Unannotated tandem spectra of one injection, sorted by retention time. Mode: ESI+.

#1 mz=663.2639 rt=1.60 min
121.0291/1373
126.0546/1099
136.0361/721
144.0606/678
167.0327/704
168.0649/884
172.0584/764
186.0757/1124
189.1234/773
197.0486/987
204.0850/1888
214.0717/833
215.0513/721
256.0786/824
270.1426/1484
274.0910/8911
275.0930/978
292.0995/5161
293.1068/824
377.2036/1854
446.1628/10000
447.1628/987

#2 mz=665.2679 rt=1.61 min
121.0260/938
126.0551/720
151.0413/993
167.0300/555
179.0331/837
189.1234/579
204.0837/993
215.0553/766
248.0860/720
270.1445/641
274.0915/7632
275.0938/1196
292.1014/5581
293.1032/680
377.2005/1392
406.1805/594
446.1629/10000
447.1661/3074
495.1758/727
580.2836/1180
622.0268/743
657.2343/774

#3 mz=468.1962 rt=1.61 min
121.0275/637
126.0494/711
153.0486/613
187.1069/760
227.1051/637
242.1006/10000
242.1871/637
243.0990/1054
247.0721/784
256.8939/686
267.1360/686
283.0979/1201
336.0547/1030
337.9738/907
355.1263/711
357.1505/637
358.0764/735
371.0866/1447
372.0607/637
392.0560/637
421.2253/735
448.1039/907

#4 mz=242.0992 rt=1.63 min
84.0471/428
102.0923/630
115.9807/518
126.0882/540
136.0768/878
169.1142/630
172.9573/721
173.1560/563
177.0120/946
178.9213/563
179.1430/721
181.0963/608
197.0959/653
203.0312/383
204.0594/428
207.0839/450
208.1018/540
209.0384/608
209.0859/383
236.9614/608
242.1003/10000

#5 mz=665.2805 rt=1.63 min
121.0262/701
126.0528/934
167.0321/601
178.0487/567
179.0345/692
186.0739/1334
197.0411/726
204.0838/1143
232.0781/751
248.0852/651
274.0914/7173
275.0942/1360
292.0996/3127
347.0920/676
366.1384/717
377.1980/1626
378.2047/509
406.1686/892
446.1633/10000
447.1622/2520
495.1838/817
657.2382/709

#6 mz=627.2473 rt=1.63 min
126.0525/1044
138.0547/1222
148.0628/667
163.0615/1044
167.0270/1155
178.0477/778
186.0758/1555
204.0809/711
253.9228/845
274.0905/2089
275.0930/2512
276.0820/911
292.1010/3733
314.0753/911
366.1302/1311
415.9844/1622
446.1630/1111
509.2419/1111
542.0153/667
623.9463/867
624.0399/10000
625.0259/1222

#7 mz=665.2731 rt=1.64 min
121.0275/471
167.0320/564
179.0349/716
186.0776/544
197.0443/789
248.0911/690
256.0804/564
270.1448/537
274.0913/5488
275.0942/762
292.1021/2559
293.1031/650
377.1996/803
446.1606/10000
447.1624/1638
495.1854/803

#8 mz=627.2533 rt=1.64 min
154.0529/632
167.0318/1087
172.0589/830
186.0746/948
204.0845/1245
242.0463/652
245.9307/1087
246.9211/652
247.9336/969
274.0888/6797
292.1004/1501
293.1045/672
366.1371/1166
405.1247/929
477.9925/948
542.0065/1127
560.0193/1047
622.0394/751
623.0286/1265
624.0395/10000
625.0469/1858
625.2577/751

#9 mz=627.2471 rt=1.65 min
121.0260/1826
126.0535/1281
151.0322/1307
166.9647/927
186.0763/1608
204.0871/2070
232.0864/1307
245.9348/1144
274.0937/10000
275.0988/2125
292.0454/899
292.1020/6460
306.1732/1117
344.0070/1226
357.1311/1035
448.1711/899
458.0130/1117
472.6691/927
542.0067/1471
623.0336/1254
624.0331/9946
625.0396/3433

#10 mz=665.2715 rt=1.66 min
197.0479/489
204.0868/817
248.0867/635
256.0788/468
274.0919/2318
292.1062/984
293.1003/538
347.0975/782
366.1374/531
406.1814/510
446.1050/419
446.1631/10000
447.1669/1411
622.0328/677

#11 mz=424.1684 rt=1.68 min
100.0750/599
196.0966/797
208.0948/2512
209.0990/486
226.1054/1660
244.1167/2632
406.1697/10000
407.1683/914
408.1756/412

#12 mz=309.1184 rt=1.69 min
82.9438/749
106.0655/6499
113.0317/661
133.0597/1322
134.0583/3479
151.0872/10000
165.0638/595
187.0604/595
189.1724/639
198.0545/705
246.1540/617
264.0577/991
264.0991/2864
265.0974/947
274.1585/727
276.0763/661
277.0885/991
290.0586/1057
292.1035/1101
293.1524/639
301.0746/1586
309.1143/1212

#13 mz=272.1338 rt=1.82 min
80.0368/1074
121.0705/1309
127.0359/906
137.0660/839
140.0682/906
150.9859/1343
168.1123/806
169.0495/1107
189.0361/1241
197.1038/839
209.0113/1644
209.0919/705
212.1028/4766
213.1085/806
218.1190/772
221.0324/1946
230.0688/906
245.1186/939
255.1500/772
256.1249/1241
256.1521/872
272.1328/10000

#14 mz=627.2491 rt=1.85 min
121.0271/692
138.0575/651
144.0644/1508
167.0334/886
179.0344/522
186.0762/475
189.0885/715
197.0439/1144
204.0851/1730
215.0545/557
232.0816/569
256.0785/768
274.0903/10000
275.0970/2041
292.1015/5420
293.1048/540
306.1652/728
495.1815/974
509.2475/1771
510.2455/850
624.0367/2605
625.0397/493

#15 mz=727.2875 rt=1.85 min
121.0285/1411
126.0566/1361
173.1297/781
179.0329/881
181.0632/881
197.0434/1752
204.0813/821
214.0717/921
238.0669/660
256.0835/621
274.0910/10000
275.1004/1332
292.1013/5024
293.1017/681
300.1164/1171
318.1381/691
399.1795/941
488.2395/710
495.1803/861
506.2409/1482
507.2446/710
709.3310/1051

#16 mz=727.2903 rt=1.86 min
121.0283/873
126.0570/630
167.0318/620
173.1329/447
197.0449/976
199.0725/431
204.0887/976
232.0794/464
256.0815/906
274.0906/10000
275.0966/927
292.1022/6724
293.1016/604
300.1179/534
318.1375/415
399.1847/792
417.1970/464
495.1891/447
506.2495/1482
507.2469/841
709.3334/1381
710.3300/555

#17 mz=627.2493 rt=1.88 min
121.0272/1676
126.0548/1074
167.0338/1910
168.0670/606
179.0332/615
186.0753/1406
189.0855/1163
197.0434/1794
204.0862/2458
214.0711/853
215.0531/641
232.0803/880
256.0813/1052
274.0916/10000
275.0956/2325
292.1010/4846
293.1038/712
306.1646/1366
366.1389/672
495.1807/1185
509.2538/933
624.0366/1852

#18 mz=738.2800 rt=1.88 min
126.0514/2661
144.0633/2457
167.0425/1331
179.0346/3003
184.0610/2252
186.0768/1672
188.0334/1809
197.0454/4299
238.0673/2355
274.0901/10000
275.1005/3447
276.0955/1707
292.0979/7476
314.0808/2524
436.2157/1570
476.1395/2252
506.2506/1570
511.7133/1809
528.2260/2764
592.7310/1501
731.3110/2832
738.2840/3413

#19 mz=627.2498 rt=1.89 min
121.0267/1158
126.0541/1033
138.0545/955
144.0649/526
167.0348/1146
186.0756/1239
189.0856/498
196.0587/629
197.0439/965
204.0854/3110
256.0811/765
274.0918/10000
275.0923/996
292.1014/4651
293.1079/535
306.1618/862
366.1422/489
495.1864/915
509.2426/822
624.0297/762

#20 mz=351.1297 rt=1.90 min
106.0647/1793
107.0674/513
148.0749/3015
176.0714/2788
193.0964/10000
194.0969/1715
264.0955/2600
292.0934/1208

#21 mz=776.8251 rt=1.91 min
121.0280/1099
126.0525/1099
151.0363/784
167.0316/884
179.0357/742
197.0396/1470
201.1229/1270
204.0870/1270
229.1188/1613
264.1021/784
274.0903/10000
275.0892/898
292.0997/5864
293.1074/913
316.1443/799
366.1323/1070
399.1837/1013
454.1594/784
498.2551/1084
516.2715/1398
602.2733/813
605.3186/2539

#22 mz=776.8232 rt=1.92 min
121.0290/534
167.0316/1365
168.0642/496
179.0310/572
189.1258/458
196.0580/658
197.0426/998
204.0857/1387
232.0821/787
256.0782/690
274.0914/10000
275.0949/1084
276.0951/577
292.1008/5815
293.1063/658
399.1891/620
417.1946/755
498.2630/717
516.2667/507
550.2375/464
605.3206/2507
606.3243/906

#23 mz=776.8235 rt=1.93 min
121.0287/506
167.0345/835
179.0305/421
197.0443/908
201.1246/421
204.0835/850
214.0712/482
215.0546/590
229.1177/598
256.0795/605
274.0912/10000
275.0974/1482
276.0932/594
292.1010/5825
293.1063/927
298.1386/513
399.1909/574
480.2414/448
550.2470/720
605.3129/2512
606.3190/847
657.2330/521

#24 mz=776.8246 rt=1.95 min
121.0277/1064
167.0330/851
186.0741/549
197.0447/1049
201.1239/932
204.0869/799
215.0559/546
229.1154/518
256.0815/926
274.0901/10000
275.0942/1373
292.1010/6245
293.1041/701
316.1496/522
399.1885/522
454.1542/441
516.2640/851
550.2573/453
605.3136/1820
606.3130/657
657.2318/453

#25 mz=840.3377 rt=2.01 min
121.0277/631
167.0343/1416
181.0973/575
186.0759/781
196.0619/673
197.0439/1779
199.1122/544
204.0862/914
214.0694/582
217.1165/1245
274.0913/10000
275.0945/1324
292.1003/7871
293.1041/1036
310.1321/551
454.1576/722
468.2207/673
480.2111/980
498.2164/994
516.2308/757
732.3434/3103
733.3423/1039

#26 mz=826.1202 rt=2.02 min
188.0708/2529
205.0957/3193
540.0052/511
622.0286/10000
623.0312/1871

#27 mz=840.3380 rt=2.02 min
121.0270/711
167.0327/1071
171.0753/465
196.0601/510
197.0449/934
199.1063/497
204.0837/520
214.0702/526
217.1173/1472
274.0905/10000
275.0957/1116
292.1016/8535
293.1076/1252
318.1631/437
454.1581/688
480.2053/915
498.2202/883
516.2267/787
614.2598/504
714.3309/434
732.3455/2366
733.3477/905

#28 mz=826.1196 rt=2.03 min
188.0705/2500
189.0727/430
205.0966/2751
206.1006/518
540.0057/449
622.0287/10000
623.0275/1711

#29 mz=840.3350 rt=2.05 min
121.0254/767
167.0337/1073
182.0460/658
186.0739/533
197.0438/1394
204.0853/634
209.0894/517
217.1144/1182
256.0810/713
274.0907/10000
275.0965/1284
292.1022/6079
293.1039/979
294.1048/728
366.1334/540
379.1603/533
454.1513/572
462.2057/822
480.2014/689
498.2128/1378
732.3353/3359
733.3432/713

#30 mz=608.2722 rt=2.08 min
116.0700/1031
121.0289/1296
126.0558/781
151.0399/1267
167.0330/869
186.0779/1134
196.0585/1046
202.1151/1370
204.0837/2209
230.1103/736
256.0806/1060
274.0919/10000
275.0944/2416
292.1048/2812
310.1398/1046
359.1603/751
399.2292/1105
421.1647/928
444.2438/1163
445.2448/839
559.3118/2062
606.2706/884

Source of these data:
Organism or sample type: Homo sapiens
Mass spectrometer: maXis
Study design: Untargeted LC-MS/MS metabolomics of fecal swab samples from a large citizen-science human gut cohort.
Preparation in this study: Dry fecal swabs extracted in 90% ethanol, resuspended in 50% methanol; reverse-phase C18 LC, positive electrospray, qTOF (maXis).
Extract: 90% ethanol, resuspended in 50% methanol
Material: feces
Title: AmericanGut3K dataset
MassIVE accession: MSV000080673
